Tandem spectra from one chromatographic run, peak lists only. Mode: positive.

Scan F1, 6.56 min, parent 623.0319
m/z = 540.0040; 623.0317; 477.9853; 558.0148; 393.9641; 475.9893; 455.9831; 413.9715; 415.9659; 331.9441
relative abundance = 1.00; 0.90; 0.39; 0.31; 0.22; 0.20; 0.19; 0.14; 0.12; 0.11

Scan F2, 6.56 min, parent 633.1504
m/z = 633.1490; 357.0613; 223.0464; 355.0602; 356.0672; 301.0497; 361.0179; 224.0471; 300.0534; 299.0523
relative abundance = 1.00; 0.04; 0.03; 0.03; 0.02; 0.02; 0.02; 0.02; 0.01; 0.01

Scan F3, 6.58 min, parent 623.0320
m/z = 623.0313; 540.0041; 477.9852; 558.0151; 475.9887; 393.9635; 455.9828; 413.9711; 331.9441; 415.9665
relative abundance = 1.00; 0.96; 0.38; 0.31; 0.24; 0.22; 0.19; 0.14; 0.12; 0.12

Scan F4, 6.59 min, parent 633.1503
m/z = 633.1495; 357.0596; 355.0615; 284.9944; 223.0438; 356.0636; 299.0499; 358.0595; 300.0477; 286.9913
relative abundance = 1.00; 0.04; 0.03; 0.02; 0.02; 0.02; 0.02; 0.02; 0.01; 0.01

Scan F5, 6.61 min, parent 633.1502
m/z = 633.1505; 286.9972; 357.0622; 356.0635; 355.0605; 358.0577; 223.0465; 299.0493; 301.0492; 361.0164
relative abundance = 1.00; 0.05; 0.05; 0.05; 0.03; 0.03; 0.03; 0.03; 0.03; 0.02

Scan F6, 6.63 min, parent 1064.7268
m/z = 699.4697; 1064.7266; 455.2825; 342.1940; 700.4690; 610.4418; 951.6501; 611.4423; 685.4457; 384.2683
relative abundance = 1.00; 0.89; 0.60; 0.33; 0.32; 0.26; 0.23; 0.22; 0.20; 0.19

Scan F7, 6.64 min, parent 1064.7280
m/z = 1064.7266; 699.4654; 455.2812; 610.4446; 700.4725; 342.1924; 685.4516; 497.3575; 227.1610; 479.3484
relative abundance = 1.00; 0.97; 0.67; 0.44; 0.41; 0.34; 0.28; 0.26; 0.23; 0.18

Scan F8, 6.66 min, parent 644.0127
m/z = 283.2494; 284.2541; 255.2164; 311.2844; 642.4216; 640.5873; 641.5896; 312.2835; 256.2240; 271.1003
relative abundance = 1.00; 0.36; 0.34; 0.27; 0.26; 0.16; 0.13; 0.11; 0.05; 0.04

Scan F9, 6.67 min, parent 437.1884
m/z = 437.1888; 326.2021; 229.1382; 211.1254; 183.1271; 293.1237; 267.1009
relative abundance = 1.00; 0.13; 0.11; 0.07; 0.07; 0.05; 0.05

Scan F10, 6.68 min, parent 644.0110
m/z = 283.2503; 642.4201; 311.2839; 255.2175; 284.2549; 640.5813; 312.2892; 641.5969; 256.2223; 184.8697
relative abundance = 1.00; 0.29; 0.27; 0.24; 0.22; 0.16; 0.13; 0.13; 0.07; 0.07

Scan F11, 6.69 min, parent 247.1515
m/z = 124.0601; 148.0629; 120.0540; 154.0526; 107.0320; 165.0909; 83.0265; 125.0655; 149.0659; 70.0312
relative abundance = 1.00; 0.22; 0.13; 0.08; 0.08; 0.08; 0.07; 0.05; 0.05; 0.04

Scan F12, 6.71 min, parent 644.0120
m/z = 283.2517; 255.2175; 311.2837; 642.4229; 284.2536; 312.2870; 640.5922; 256.2210; 641.5881; 644.0129
relative abundance = 1.00; 0.44; 0.32; 0.30; 0.27; 0.18; 0.13; 0.13; 0.09; 0.08

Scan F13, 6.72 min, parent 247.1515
m/z = 124.0607; 148.0636; 125.0629; 107.0315; 120.0531; 98.0294; 154.0493; 165.0905; 83.0280; 149.0638
relative abundance = 1.00; 0.24; 0.10; 0.10; 0.09; 0.06; 0.06; 0.06; 0.03; 0.03

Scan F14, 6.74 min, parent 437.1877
m/z = 437.1879; 229.1397; 326.1974; 211.1264
relative abundance = 1.00; 0.11; 0.08; 0.04

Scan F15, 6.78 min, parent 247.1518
m/z = 124.0602; 148.0634; 165.0918; 107.0323; 120.0533; 154.0508; 125.0624; 83.0265; 189.0940; 126.0190
relative abundance = 1.00; 0.18; 0.10; 0.10; 0.08; 0.08; 0.08; 0.05; 0.02; 0.02

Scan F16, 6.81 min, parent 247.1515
m/z = 124.0602; 148.0637; 154.0502; 165.0919; 107.0319; 120.0545; 125.0637; 149.0676; 98.0287; 172.0890
relative abundance = 1.00; 0.29; 0.10; 0.06; 0.06; 0.05; 0.04; 0.03; 0.03; 0.02

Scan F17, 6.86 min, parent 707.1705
m/z = 707.1705; 357.0591; 300.0508; 355.0574; 223.0470; 356.0597; 361.0204; 284.8029; 286.9935; 311.2817
relative abundance = 1.00; 0.04; 0.04; 0.03; 0.03; 0.02; 0.02; 0.02; 0.02; 0.02

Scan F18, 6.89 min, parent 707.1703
m/z = 707.1699; 357.0600; 355.0580; 356.0640; 223.0470; 299.0491; 361.0171; 301.0446; 359.0201; 300.0473
relative abundance = 1.00; 0.05; 0.04; 0.03; 0.03; 0.02; 0.02; 0.02; 0.02; 0.02

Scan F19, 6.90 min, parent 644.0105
m/z = 283.2511; 255.2182; 311.2822; 284.2542; 641.5895; 640.5866; 523.4675; 256.2163; 313.2878; 545.4522
relative abundance = 1.00; 0.30; 0.30; 0.21; 0.16; 0.14; 0.11; 0.08; 0.08; 0.07

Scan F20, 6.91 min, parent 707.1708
m/z = 707.1699; 355.0609; 357.0599; 356.0598; 361.0193; 301.0471; 223.0452; 299.0529; 300.0547; 73.0129
relative abundance = 1.00; 0.04; 0.04; 0.03; 0.03; 0.02; 0.02; 0.02; 0.01; 0.01

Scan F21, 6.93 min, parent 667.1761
m/z = 283.2517; 311.2855; 359.0211; 312.2869; 496.2611; 341.0058; 284.2562; 73.0150; 495.2651; 239.0836
relative abundance = 1.00; 0.93; 0.35; 0.28; 0.24; 0.21; 0.20; 0.18; 0.15; 0.14

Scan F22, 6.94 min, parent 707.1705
m/z = 707.1702; 357.0599; 223.0471; 355.0639; 301.0462; 356.0639; 299.0511; 361.0222; 358.0620; 225.0405
relative abundance = 1.00; 0.04; 0.03; 0.03; 0.02; 0.02; 0.02; 0.02; 0.01; 0.01

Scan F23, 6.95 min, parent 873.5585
m/z = 873.5582; 645.3514; 631.3292; 646.3405; 644.5265; 286.2372; 84.9970
relative abundance = 1.00; 0.08; 0.05; 0.04; 0.03; 0.02; 0.02

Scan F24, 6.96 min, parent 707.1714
m/z = 707.1681; 194.9832; 357.0590; 359.0215; 356.0647; 284.8035; 705.5016; 285.0040; 704.5195; 495.2734
relative abundance = 1.00; 0.07; 0.07; 0.06; 0.04; 0.04; 0.04; 0.04; 0.03; 0.03

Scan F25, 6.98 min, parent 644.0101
m/z = 283.2502; 255.2167; 311.2844; 284.2515; 640.5886; 523.4719; 256.2268; 312.2854; 545.4570; 641.5853
relative abundance = 1.00; 0.33; 0.25; 0.13; 0.12; 0.11; 0.11; 0.09; 0.09; 0.07

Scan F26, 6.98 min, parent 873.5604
m/z = 873.5592; 631.3336; 645.3463; 646.3538; 632.3389; 644.5355; 226.9345
relative abundance = 1.00; 0.07; 0.06; 0.03; 0.02; 0.02; 0.02

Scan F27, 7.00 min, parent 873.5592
m/z = 873.5587; 631.3346; 645.3464; 644.5292; 299.2490; 646.3452; 632.3406
relative abundance = 1.00; 0.07; 0.07; 0.04; 0.02; 0.02; 0.02

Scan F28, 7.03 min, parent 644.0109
m/z = 283.2507; 311.2861; 284.2559; 255.2182; 545.4515; 640.5859; 523.4727; 641.5950; 641.4209; 644.0125
relative abundance = 1.00; 0.34; 0.25; 0.23; 0.18; 0.10; 0.10; 0.07; 0.06; 0.06

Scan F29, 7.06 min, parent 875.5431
m/z = 875.5411; 873.5592; 803.4843; 789.4691; 645.3531; 805.4875; 342.7704; 80.9151; 201.0022
relative abundance = 1.00; 0.28; 0.03; 0.03; 0.03; 0.03; 0.02; 0.02; 0.02

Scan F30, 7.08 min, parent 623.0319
m/z = 540.0044; 623.0314; 477.9853; 558.0149; 475.9904; 393.9640; 455.9840; 413.9714; 415.9666; 331.9436
relative abundance = 1.00; 0.90; 0.38; 0.30; 0.24; 0.22; 0.20; 0.15; 0.14; 0.11

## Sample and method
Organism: Staphylococcus sp.
Acquired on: impact HD
Extract: SPE HLB, 100% MeOH elution
Medium: TSB
Material: culture extract of skin isolate
Setting: human skin isolate
Data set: Human Skin Microbiome Isolates
Accession: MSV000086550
